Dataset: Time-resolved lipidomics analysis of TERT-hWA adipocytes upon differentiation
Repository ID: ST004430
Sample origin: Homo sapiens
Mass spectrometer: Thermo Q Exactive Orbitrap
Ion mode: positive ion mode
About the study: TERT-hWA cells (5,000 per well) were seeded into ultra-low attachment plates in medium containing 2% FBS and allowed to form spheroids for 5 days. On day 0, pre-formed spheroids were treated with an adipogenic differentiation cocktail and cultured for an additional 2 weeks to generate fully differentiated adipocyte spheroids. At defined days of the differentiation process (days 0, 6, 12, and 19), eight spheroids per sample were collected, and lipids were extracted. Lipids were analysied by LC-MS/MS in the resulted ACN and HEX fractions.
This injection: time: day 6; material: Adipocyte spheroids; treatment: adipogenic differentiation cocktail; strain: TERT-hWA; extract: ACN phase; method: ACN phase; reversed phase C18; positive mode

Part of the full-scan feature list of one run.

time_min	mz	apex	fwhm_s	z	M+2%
6.08	506.2098	4.3e4	22	-	-
6.08	536.4522	3.3e4	37	-	-
6.08	327.3817	3.3e4	64	-	-
6.08	453.8613	3.0e4	24	-	-
6.08	316.1754	2.7e4	32	-	-
6.13	518.3763	8.0e4	51	-	-
6.13	955.5701	5.5e4	13	-	-
6.13	538.8003	3.8e4	168	-	-
6.13	278.2692	3.6e4	67	-	-
6.17	490.3451	1.1e5	51	1	-
6.17	728.5888	8.1e4	11	-	-
6.17	376.3422	3.9e4	51	-	-
6.17	317.8858	3.9e4	177	-	-
6.17	252.1811	3.5e4	112	-	-
6.17	283.9732	3.2e4	24	-	-
6.17	284.2070	2.4e4	24	-	-
6.22	561.4269	8.4e4	54	-	-
6.22	547.4116	5.3e4	51	-	-
6.22	886.7693	3.0e4	61	-	-
6.22	283.1756	2.6e4	27	-	-
6.26	730.2455	1.0e5	13	-	-
6.26	532.3921	8.7e4	51	-	-
6.26	964.7860	3.4e4	64	-	-
6.26	326.2540	3.2e4	16	-	-
6.31	967.5916	1.3e5	19	1	-
6.31	990.6675	6.2e4	13	1	-
6.31	831.5754	6.0e4	54	1	-
6.31	834.7659	3.6e4	163	-	-
6.31	332.8399	2.8e4	21	-	-
6.35	309.2838	3.0e4	50	-	-
6.35	332.2433	2.5e4	27	-	-
6.39	746.5336	4.1e4	32	-	-
6.39	844.7950	3.1e4	42	-	-
6.39	280.2122	3.0e4	75	-	-
6.44	640.5366	8.6e4	11	-	-
6.48	631.8092	2.8e4	29	-	-
6.48	404.2647	2.8e4	11	-	-
6.48	259.2055	2.7e4	13	-	-
6.53	776.8072	4.8e4	334	-	-
6.53	411.1726	3.2e4	61	-	-
6.53	381.3411	3.0e4	16	-	-
6.57	596.5103	8.4e4	11	-	-
6.57	698.7923	5.5e4	262	-	-
6.57	468.8905	3.4e4	70	-	-
6.57	399.3475	3.1e4	32	-	-
6.57	330.2280	2.9e4	29	-	-
6.62	604.4499	1.5e5	8	-	-
6.62	425.3055	1.2e5	40	1	-
6.62	391.1077	3.0e4	27	-	-
6.62	283.1156	2.6e4	29	-	-
6.66	564.8148	3.3e4	90	-	-
6.66	421.8892	3.0e4	56	-	-
6.66	330.1704	2.9e4	24	-	-
6.66	319.2846	2.7e4	27	-	-
6.66	563.8220	2.6e4	32	-	-
6.70	552.4841	8.7e4	16	-	-
6.70	290.1601	3.1e4	91	-	-
6.70	408.2604	3.0e4	42	-	-
6.70	480.1582	2.6e4	50	-	-
6.75	262.2531	3.6e4	112	-	-
6.75	772.5478	2.9e4	16	-	-
6.79	326.3421	1.0e5	53	-	-
6.79	310.2229	3.7e4	131	-	-
6.84	630.8051	6.3e4	316	-	-
6.84	276.1809	3.4e4	99	-	-
6.84	292.2121	3.0e4	27	-	-
6.84	436.4003	2.9e4	21	-	-
6.84	385.1843	2.7e4	19	-	-
6.88	508.4578	8.8e4	16	-	-
6.88	323.1906	2.6e4	32	-	-
6.93	471.2879	1.4e5	37	1	-
6.97	640.8342	7.6e4	342	-	-
6.97	301.9005	4.9e4	396	-	-
6.97	326.2688	2.8e4	19	-	-
6.97	330.3007	2.8e4	19	-	-
6.97	327.1782	2.7e4	59	-	-
6.97	356.3530	2.5e4	24	-	-
7.01	493.3508	1.3e5	32	1	-
7.01	464.4315	9.3e4	19	-	-
7.01	509.3257	4.9e4	24	-	-
7.01	332.2436	3.3e4	29	-	-
7.01	777.8126	3.3e4	72	-	-
7.01	344.2072	2.9e4	61	-	-
7.01	314.2326	2.6e4	40	-	-
7.01	654.3328	2.4e4	16	-	-
7.06	516.4269	1.5e5	32	1	-
7.06	488.3953	1.5e5	35	1	-
7.06	359.2541	5.4e4	485	-	-
7.06	283.9732	3.2e4	24	-	-
7.06	294.1917	3.0e4	58	-	-
7.06	340.2121	2.9e4	35	-	-
7.10	404.2648	3.4e4	184	-	-
7.10	308.2072	3.4e4	147	-	-
7.10	445.3310	3.2e4	19	-	-
7.10	672.7782	2.9e4	27	-	-
7.10	272.9449	2.6e4	37	-	-
7.10	365.3459	2.4e4	27	-	-
7.15	426.8420	1.2e5	471	-	-
7.15	318.2279	5.7e4	809	-	-
7.15	306.1914	3.9e4	211	-	-
7.15	406.2442	3.6e4	123	-	-
7.15	369.1890	3.3e4	75	-	-
7.15	374.2539	3.3e4	27	-	-
7.15	253.2161	3.3e4	69	-	-
7.15	311.1847	2.6e4	21	-	-
7.19	580.2288	1.4e5	27	1	38
7.19	1187.6813	6.9e4	11	-	-
7.19	371.1015	5.6e4	27	-	-
7.19	759.5033	4.6e4	21	-	-
7.19	340.9306	3.8e4	243	-	-
7.19	381.1890	2.5e4	19	-	-
7.24	710.4908	1.4e5	8	-	-
7.24	448.4003	5.9e4	35	-	-
7.24	673.5287	5.3e4	21	-	-
7.24	271.2270	3.3e4	123	-	-
7.24	688.7636	2.9e4	35	-	-
7.24	358.3319	2.9e4	24	-	-
7.28	420.4053	9.2e4	37	-	-
7.28	1138.7575	8.6e4	11	1	-
7.28	1143.7124	7.2e4	11	-	-
7.28	468.8907	3.9e4	163	-	-
7.28	377.3268	3.3e4	126	-	-
7.28	453.8610	2.7e4	29	-	-
7.28	492.8853	2.5e4	16	-	-
7.32	676.4919	6.4e4	24	-	-
7.32	576.8449	3.1e4	19	-	-
7.32	368.8719	2.9e4	58	-	-
7.32	257.0998	2.6e4	69	-	-
7.37	562.8175	9.3e4	311	-	-
7.37	548.8288	7.5e4	342	-	-
7.37	549.4715	4.3e4	37	-	-
7.37	360.2380	3.7e4	278	-	-
7.37	385.8734	3.6e4	177	-	-
7.37	439.8722	3.3e4	27	-	-
7.37	320.2436	2.9e4	29	-	-
7.37	492.4428	2.6e4	19	-	-
7.37	486.7976	2.5e4	13	-	-
7.41	766.7789	5.2e4	238	-	-
7.41	332.9158	4.2e4	287	-	-
7.41	567.8920	3.7e4	209	-	-
7.41	469.2948	3.6e4	16	-	-
7.41	328.2484	3.6e4	93	-	-
7.41	476.9058	3.0e4	21	-	-
7.41	400.2338	2.8e4	27	-	-
7.41	820.7792	2.8e4	21	-	-
7.46	534.3953	1.3e5	11	1	-
7.46	859.6068	1.1e5	40	1	-
7.46	510.3562	8.9e4	29	1	-
7.46	283.1905	3.7e4	147	-	-
7.46	356.3528	3.0e4	19	-	-
7.46	385.1539	3.0e4	24	-	-
7.50	520.4370	9.1e4	48	1	-
7.50	376.3789	6.3e4	43	-	-
7.50	302.2328	4.0e4	155	-	-
7.50	447.3798	3.8e4	29	-	-
7.50	488.3039	3.3e4	16	-	-
7.50	536.8785	3.1e4	45	-	-
7.50	259.1522	2.9e4	21	-	-
7.50	845.8001	2.5e4	16	-	-
7.55	428.8388	4.4e4	385	-	-
7.55	774.5647	3.4e4	21	-	-
7.59	708.8208	5.9e4	362	-	-
7.59	571.3790	4.9e4	13	-	-
7.59	310.9131	4.1e4	193	-	-
7.59	495.8340	3.9e4	142	-	-
7.59	541.4510	3.6e4	94	-	-
7.59	280.2123	2.9e4	11	-	-
7.59	330.1702	2.9e4	19	-	-
7.63	262.2532	3.1e4	24	-	-
7.63	632.8019	2.6e4	27	-	-
7.68	472.4376	6.2e4	29	-	-
7.68	368.8718	3.3e4	19	-	-
7.68	316.1755	3.2e4	137	-	-
7.72	752.5233	6.2e4	16	1	-
7.72	818.7817	4.9e4	211	-	-
7.72	259.2055	3.3e4	51	-	-
7.77	548.4681	1.3e5	43	-	-
7.77	534.4526	9.1e4	45	-	-
7.77	587.3736	6.6e4	11	-	-
7.77	684.8039	5.8e4	307	-	-
7.77	307.1903	5.1e4	51	-	-
7.77	464.3225	3.3e4	32	-	-
7.77	476.9057	3.0e4	40	-	-
7.77	272.9447	2.7e4	24	-	-
7.77	740.7668	2.6e4	24	-	-
7.81	352.1030	4.1e4	214	-	-
7.81	752.7912	4.0e4	246	-	-
7.81	273.1389	3.6e4	184	-	-
7.81	929.6853	3.5e4	11	-	-
7.81	492.8853	3.5e4	14	-	-
7.81	672.5259	3.5e4	24	-	-
7.81	353.9013	2.6e4	27	-	-
7.86	728.5233	6.9e4	54	1	-
7.86	514.8761	5.2e4	227	-	-
7.86	463.3694	3.4e4	13	-	-
7.86	820.7786	3.1e4	35	-	-
7.86	320.2436	2.7e4	13	-	-
7.86	489.8766	2.7e4	30	-	-
7.86	635.8799	2.6e4	16	-	-
7.86	327.3818	2.6e4	35	-	-
7.90	463.3192	7.8e4	54	-	-
7.90	427.8470	4.0e4	152	-	-
7.90	844.7948	3.7e4	83	-	-
7.95	589.3898	9.8e4	11	-	-
7.95	852.5608	6.7e4	11	-	-
7.95	780.5437	4.0e4	24	-	-
7.95	406.2442	3.0e4	16	-	-
7.99	448.4365	5.2e4	30	-	-
7.99	256.1546	2.5e4	24	-	-
8.04	907.5316	5.8e4	11	-	-
8.04	265.1431	2.6e4	27	-	-
8.08	281.1652	2.9e4	22	-	-
8.08	381.3415	2.7e4	13	-	-
8.08	350.8223	2.6e4	21	-	-
8.13	830.8087	3.0e4	67	-	-
8.17	573.8504	6.3e4	356	-	-
8.17	750.7942	6.1e4	332	-	-
8.17	393.3393	5.7e4	24	-	-
8.17	762.8205	3.9e4	224	-	-
8.17	311.1845	2.9e4	38	-	-
8.22	544.4580	1.5e5	22	1	-
8.22	537.3563	8.8e4	22	-	-
8.22	702.5373	3.3e4	128	-	-
8.22	760.5133	2.7e4	16	-	-
8.26	734.4975	1.1e5	19	1	-
8.26	497.3610	5.0e4	32	-	-
8.26	309.1676	3.0e4	38	-	-
8.26	606.7876	3.0e4	43	-	-
8.26	309.1312	2.6e4	35	-	-
8.31	499.9051	5.6e4	340	-	-
8.31	462.1471	5.0e4	171	-	-
8.31	326.2540	3.4e4	80	-	-
8.31	309.2836	3.2e4	83	-	-
8.35	483.2912	4.7e4	16	-	-
8.35	445.3354	4.5e4	13	-	-
8.35	886.7689	4.0e4	86	-	-
8.35	344.2070	2.9e4	40	-	-
8.35	294.1918	2.7e4	21	-	-
8.40	654.2475	1.5e5	16	1	43
8.40	475.3789	4.8e4	43	-	-
8.40	371.1014	3.4e4	13	-	-
8.40	365.3459	2.5e4	48	-	-
8.44	709.8255	4.2e4	273	-	-
8.44	604.7907	3.2e4	48	-	-
8.44	297.1312	2.7e4	40	-	-
8.44	453.8614	2.5e4	43	-	-
8.49	852.5595	1.0e5	11	-	-
8.49	830.5759	9.6e4	13	-	-
8.49	777.8129	3.4e4	78	-	-
8.49	470.8125	3.4e4	88	-	-
8.53	576.4663	1.4e5	13	-	-
8.53	569.3642	6.6e4	11	-	-
8.53	257.0997	3.4e4	110	-	-
8.53	302.2327	3.4e4	27	-	-
8.53	400.2333	3.2e4	70	-	-
8.53	325.1995	3.1e4	32	-	-
8.53	377.3271	2.9e4	35	-	-
8.57	724.5074	1.0e5	21	1	-
8.57	569.3854	8.5e4	13	-	-
8.57	679.4500	5.2e4	13	-	-
8.57	393.2875	4.3e4	40	-	-
8.57	286.2743	3.7e4	208	-	-
8.57	723.5417	3.6e4	13	-	-
8.62	801.5986	9.6e4	27	1	-
8.62	330.2280	2.7e4	59	-	-
8.62	314.2324	2.5e4	19	-	-
8.66	330.1702	3.0e4	75	-	-
8.66	430.3896	2.8e4	16	-	-
8.71	726.5053	1.5e5	29	1	-
8.71	874.5579	1.1e5	21	1	-
8.71	803.5427	4.8e4	118	-	-
8.71	548.5252	3.9e4	11	-	-
8.71	328.2483	3.4e4	67	-	-
8.71	381.3411	3.2e4	21	-	-
8.75	922.5005	1.1e5	13	-	-
8.75	787.6191	1.1e5	11	-	-
8.75	820.5081	9.3e4	24	1	-
8.75	990.4876	8.6e4	11	-	-
8.75	738.5073	8.5e4	11	-	-
8.75	844.4833	6.0e4	11	-	-
8.75	1058.4749	6.0e4	11	-	-
8.75	777.5391	6.0e4	16	-	-
8.75	404.4101	4.9e4	27	-	-
8.75	292.2120	3.5e4	38	-	-
8.75	320.2435	3.4e4	43	-	-
8.75	392.2654	3.2e4	62	-	-
8.75	283.1755	3.1e4	48	-	-
8.75	259.2054	3.0e4	24	-	-
8.75	343.1731	2.9e4	21	-	-
8.75	262.2531	2.5e4	40	-	-
8.80	662.4762	4.6e4	13	-	-
8.80	295.2267	4.2e4	307	-	-
8.88	428.8390	3.8e4	35	-	-
8.88	356.9098	3.3e4	29	-	-
8.88	344.2068	3.0e4	35	-	-
8.93	374.2540	2.8e4	19	-	-
8.93	340.2120	2.6e4	51	-	-
8.97	481.4734	5.9e4	21	-	-
8.97	381.1889	3.4e4	96	-	-
8.97	309.1676	3.0e4	19	-	-
8.97	604.7908	2.8e4	48	-	-
9.02	828.5522	4.1e4	13	-	-
9.06	694.8329	5.6e4	335	-	-
9.06	802.5360	4.5e4	48	-	-
9.06	499.2895	4.3e4	16	-	-
9.06	293.2883	3.2e4	24	-	-
9.06	844.7947	2.9e4	29	-	-
9.06	378.3218	2.5e4	21	-	-
9.11	271.1154	6.3e4	311	-	-
9.11	651.8672	5.7e4	311	-	-
9.11	766.7790	3.8e4	54	-	-
9.11	330.2640	3.7e4	35	-	-
9.11	319.2240	3.3e4	45	-	-
9.11	302.2328	3.1e4	43	-	-
9.15	427.8471	2.9e4	21	-	-
9.20	768.5546	5.2e4	19	-	-
9.20	400.8278	3.6e4	59	-	-
9.20	322.2954	3.2e4	115	-	-
9.20	495.8341	3.0e4	46	-	-
9.24	692.5233	1.3e5	24	1	-
9.24	627.5358	9.9e4	11	-	-
9.24	931.5293	8.3e4	11	-	-
9.24	738.5083	7.3e4	13	-	-
9.24	691.4859	5.7e4	11	-	-
9.24	285.1311	5.4e4	268	-	-
9.24	283.1523	5.2e4	279	-	-
9.24	369.1889	4.4e4	169	-	-
9.24	714.5073	3.8e4	24	-	-
9.28	652.4500	6.6e4	11	-	-
9.28	327.1417	5.3e4	303	-	-
9.28	629.3718	4.1e4	11	-	-
9.28	295.1518	4.0e4	276	-	-
9.28	719.8546	3.9e4	206	-	-
9.28	408.9186	3.8e4	219	-	-
9.28	294.2642	3.5e4	123	-	-
9.28	317.1361	3.3e4	115	-	-
9.28	504.4994	3.3e4	11	-	-
9.28	309.1311	3.2e4	67	-	-
9.33	794.5706	6.0e4	27	-	-
9.33	740.5226	3.9e4	24	-	-
9.37	719.5711	1.2e5	22	1	-
9.37	406.2442	3.6e4	72	-	-
9.37	352.2482	3.6e4	166	-	-
9.37	271.2270	3.5e4	67	-	-
9.42	688.5236	3.4e4	43	-	-
9.42	381.1889	3.2e4	16	-	-
9.42	886.7688	3.1e4	51	-	-
9.46	762.5290	1.4e5	19	1	-
9.46	760.2018	8.8e4	16	1	55
9.46	788.5442	6.4e4	38	-	-
9.46	565.3878	6.1e4	11	-	-
9.46	964.7857	4.6e4	152	-	-
9.46	283.1155	3.5e4	43	-	-
9.46	326.2689	3.2e4	14	-	-
9.46	552.7889	3.0e4	43	-	-
9.46	974.8146	2.8e4	46	-	-
9.46	344.0350	2.6e4	19	-	-
9.51	757.4446	1.4e5	11	1	-
9.51	592.4581	1.4e5	14	-	-
9.51	572.4891	1.0e5	16	-	-
9.51	780.5202	1.0e5	11	-	-
9.51	641.8380	5.3e4	343	-	-
9.51	666.6041	4.8e4	14	-	-
9.51	460.3066	3.9e4	16	-	-
9.51	367.1733	3.1e4	19	-	-
9.51	297.1312	3.0e4	43	-	-
9.51	283.1756	2.9e4	16	-	-
9.55	640.5884	7.1e4	21	-	-
9.55	752.5574	3.6e4	24	-	-
9.55	366.2642	3.3e4	56	-	-
9.60	375.0667	4.0e4	230	-	-
9.60	476.9057	3.7e4	32	-	-
9.60	431.2386	3.3e4	48	-	-
9.64	299.1468	5.3e4	298	-	-
9.64	818.7818	4.8e4	56	-	-
9.64	268.1546	4.5e4	383	-	-
9.64	400.9034	3.8e4	246	-	-
9.64	343.1730	2.9e4	43	-	-
9.69	764.5591	9.0e4	24	1	-
9.69	790.5396	7.0e4	13	-	-
9.69	399.1783	3.7e4	257	-	-
9.69	325.1995	3.7e4	59	-	-
9.69	385.1538	3.3e4	59	-	-
9.73	764.5229	1.3e5	13	-	-
9.73	567.8921	4.3e4	91	-	-
9.73	326.2540	3.2e4	56	-	-
9.73	789.5474	3.0e4	32	-	-
9.78	770.5687	7.6e4	38	1	-
9.78	341.1574	5.3e4	319	-	-
9.78	332.9993	3.9e4	35	-	-
9.78	399.2504	3.8e4	145	-	-
9.78	327.1782	3.7e4	188	-	-
9.78	389.3459	3.6e4	13	-	-
9.78	536.8785	3.4e4	38	-	-
9.78	294.1915	2.9e4	21	-	-
9.82	748.5278	1.4e5	19	1	-
9.82	316.2121	6.1e4	348	-	-
9.82	792.5884	4.9e4	22	-	-
9.82	377.3264	4.7e4	100	-	-
9.82	273.1388	4.3e4	27	-	-
